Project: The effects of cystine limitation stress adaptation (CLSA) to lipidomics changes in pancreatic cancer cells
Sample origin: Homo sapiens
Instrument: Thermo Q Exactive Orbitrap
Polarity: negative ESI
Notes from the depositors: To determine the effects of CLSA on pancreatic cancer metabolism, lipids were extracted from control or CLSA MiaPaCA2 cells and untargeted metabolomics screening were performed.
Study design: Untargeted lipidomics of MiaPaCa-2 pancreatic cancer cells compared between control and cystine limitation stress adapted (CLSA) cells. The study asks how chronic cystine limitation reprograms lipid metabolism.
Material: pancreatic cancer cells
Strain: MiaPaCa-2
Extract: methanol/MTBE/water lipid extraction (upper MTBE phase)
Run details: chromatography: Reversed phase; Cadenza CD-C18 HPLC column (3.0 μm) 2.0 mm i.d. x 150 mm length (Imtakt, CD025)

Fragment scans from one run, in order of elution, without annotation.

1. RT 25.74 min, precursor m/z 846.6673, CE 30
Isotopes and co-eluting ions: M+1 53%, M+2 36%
tall, >40%:
79.9042, 154.0528, 360.8748, 362.9555, 397.3651, 427.2226, 523.9896, 551.4325, 580.5922, 677.2411, 740.7353, 776.6494, 789.4386

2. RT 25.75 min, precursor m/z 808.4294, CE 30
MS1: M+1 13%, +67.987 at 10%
tall, >40%:
64.0726, 139.1687, 145.0517, 193.1548, 206.8417, 210.0060, 225.9266, 289.1061, 326.1490, 327.3922, 341.1505, 577.9806, 620.9427

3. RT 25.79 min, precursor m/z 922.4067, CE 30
tall, >40%:
115.9217
medium, 10-40%:
158.9764
short, <10%:
86.0998, 89.9078, 95.9333, 102.8915, 287.1343, 354.8169, 366.9737, 392.9401, 571.9579, 774.1873, 920.3323

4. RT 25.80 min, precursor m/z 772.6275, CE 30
tall, >40%:
281.2488
medium, 10-40%:
79.0830, 82.9861, 104.9739, 140.0129, 156.8460, 276.2721, 323.2957, 337.3114, 385.1910, 512.0897, 519.2209, 560.6310, 630.4601

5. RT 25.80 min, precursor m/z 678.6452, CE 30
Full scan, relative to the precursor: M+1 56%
tall, >40%:
70.8866, 85.0238, 103.9315, 148.8126, 227.7580, 322.3301, 337.6635, 366.7682, 381.0933, 403.3603, 412.3827, 463.3406, 577.7970

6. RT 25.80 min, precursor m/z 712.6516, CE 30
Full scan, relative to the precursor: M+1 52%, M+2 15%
tall, >40%:
267.2328, 367.3581, 410.4006, 422.4009
medium, 10-40%:
61.9882, 366.3742, 666.6432
short, <10%:
160.9849, 255.2332, 408.3862, 520.0127, 598.8686, 630.6218, 684.9540

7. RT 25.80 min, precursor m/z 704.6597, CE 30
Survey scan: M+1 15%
tall, >40%:
70.0404, 71.9659, 293.8856, 405.7820, 464.3280, 509.3308

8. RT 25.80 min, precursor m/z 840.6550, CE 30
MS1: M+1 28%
tall, >40%:
281.2488
medium, 10-40%:
267.2327, 379.3586
short, <10%:
140.0128, 196.0386, 282.2522, 295.2648, 393.3754

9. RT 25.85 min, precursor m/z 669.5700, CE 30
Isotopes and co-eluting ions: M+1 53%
tall, >40%:
364.3599, 623.6202
medium, 10-40%:
53.0658, 206.2080, 287.7291, 291.8388, 329.9281, 351.9958

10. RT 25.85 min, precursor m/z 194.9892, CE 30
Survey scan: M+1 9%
tall, >40%:
130.9935
short, <10%:
131.9968, 194.9899

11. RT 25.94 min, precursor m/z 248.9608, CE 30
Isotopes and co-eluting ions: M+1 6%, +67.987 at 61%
tall, >40%:
112.9867
short, <10%:
103.9212, 154.9746

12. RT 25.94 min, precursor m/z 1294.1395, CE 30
tall, >40%:
97.2601
medium, 10-40%:
96.6833, 97.2635, 102.2256, 103.0793, 105.8162, 110.2022, 168.0736, 202.4108, 799.1450

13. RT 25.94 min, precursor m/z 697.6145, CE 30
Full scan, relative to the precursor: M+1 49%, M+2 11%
tall, >40%:
61.9882

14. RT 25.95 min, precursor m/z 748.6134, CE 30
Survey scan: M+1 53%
tall, >40%:
112.9867
medium, 10-40%:
68.9958
short, <10%:
73.0874, 99.0313, 187.0078, 191.8876, 268.1742, 349.9994, 392.7317, 473.0413, 519.8766

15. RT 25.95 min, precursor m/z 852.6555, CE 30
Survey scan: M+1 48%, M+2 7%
tall, >40%:
305.2488
medium, 10-40%:
367.3586
short, <10%:
130.1468, 140.0129, 233.8229, 259.2970, 306.2520, 329.9233, 567.0142, 665.7760, 670.8790

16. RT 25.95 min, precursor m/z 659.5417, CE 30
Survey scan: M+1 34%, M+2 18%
tall, >40%:
69.9097
medium, 10-40%:
69.9115, 73.0487, 162.9188, 264.9472, 278.0290, 322.1161, 352.2447, 480.1979, 492.7302, 557.8284, 558.0786, 584.3446

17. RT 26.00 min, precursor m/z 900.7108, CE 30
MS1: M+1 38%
tall, >40%:
255.2330, 281.2491
medium, 10-40%:
391.3582
short, <10%:
80.1004, 153.0823, 163.8180, 232.0601, 323.7549, 339.0312, 365.3418, 372.7011, 383.7093, 423.6872, 480.2784

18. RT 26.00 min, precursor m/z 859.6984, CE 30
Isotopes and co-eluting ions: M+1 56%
tall, >40%:
168.0441, 799.6738
medium, 10-40%:
78.9595
short, <10%:
277.1889, 332.3772

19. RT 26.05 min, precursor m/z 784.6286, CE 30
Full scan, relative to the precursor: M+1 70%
tall, >40%:
365.3430
medium, 10-40%:
255.2331, 281.2487, 337.3109
short, <10%:
173.9582, 235.0861, 436.2822, 451.1652, 521.7791, 529.0680, 654.0987, 750.7916, 753.4437, 755.3842

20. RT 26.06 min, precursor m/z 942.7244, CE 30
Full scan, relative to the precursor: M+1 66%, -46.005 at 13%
tall, >40%:
281.2487, 393.3743
medium, 10-40%:
112.9868
short, <10%:
168.0437, 255.2333, 282.2521, 309.2799, 365.3424, 419.3901

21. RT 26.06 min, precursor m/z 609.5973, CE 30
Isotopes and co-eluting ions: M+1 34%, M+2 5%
tall, >40%:
61.9882, 79.9025, 110.0823, 113.0948, 119.8454, 123.0170, 210.9471, 475.2776, 525.0665, 547.6690, 599.7377

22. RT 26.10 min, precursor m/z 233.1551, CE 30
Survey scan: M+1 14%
tall, >40%:
233.1550
short, <10%:
83.0507

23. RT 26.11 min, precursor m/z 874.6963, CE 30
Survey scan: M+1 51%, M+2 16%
tall, >40%:
281.2487
medium, 10-40%:
168.0438, 255.2332, 814.6920
short, <10%:
78.9594, 253.2171, 282.2519, 337.3120, 365.3417, 532.4120, 550.4246

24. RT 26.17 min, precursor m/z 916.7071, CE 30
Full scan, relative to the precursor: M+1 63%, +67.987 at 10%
tall, >40%:
255.2332, 393.3742
short, <10%:
112.9867, 168.0440, 224.0698, 227.2021, 256.2365, 394.3775

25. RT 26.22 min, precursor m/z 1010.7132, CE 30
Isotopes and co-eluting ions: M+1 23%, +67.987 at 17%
tall, >40%:
112.9867
medium, 10-40%:
281.2487
short, <10%:
92.1147, 168.0437, 183.8761, 369.1299, 667.5195, 668.5198, 715.5603, 718.0719, 825.1579, 827.3889, 861.9896, 887.3692

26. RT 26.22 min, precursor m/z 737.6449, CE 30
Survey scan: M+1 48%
tall, >40%:
61.9882

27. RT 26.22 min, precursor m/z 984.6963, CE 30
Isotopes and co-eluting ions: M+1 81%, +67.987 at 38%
tall, >40%:
112.9867
short, <10%:
68.9002, 122.8506, 130.1202, 168.0436, 255.2334, 338.9066, 394.8166, 456.4980, 602.0508, 757.1039, 900.9790

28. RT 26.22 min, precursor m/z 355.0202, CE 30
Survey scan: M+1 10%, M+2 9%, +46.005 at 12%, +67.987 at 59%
tall, >40%:
210.9995, 231.0054
medium, 10-40%:
251.0117, 254.9890, 274.9951

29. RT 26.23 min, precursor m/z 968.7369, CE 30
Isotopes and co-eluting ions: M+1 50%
tall, >40%:
281.2487
medium, 10-40%:
279.2333, 303.2332, 304.2365, 307.2646, 393.3743, 419.3903, 421.4054
short, <10%:
168.0441, 224.0703, 317.7900, 395.3896, 396.3939, 438.8452

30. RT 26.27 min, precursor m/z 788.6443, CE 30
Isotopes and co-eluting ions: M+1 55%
tall, >40%:
112.9867
medium, 10-40%:
68.9957
short, <10%:
152.0634, 225.7642, 255.2331, 272.8788, 281.2484, 282.2522, 283.2648, 337.3105, 376.2487, 470.9943, 532.3401
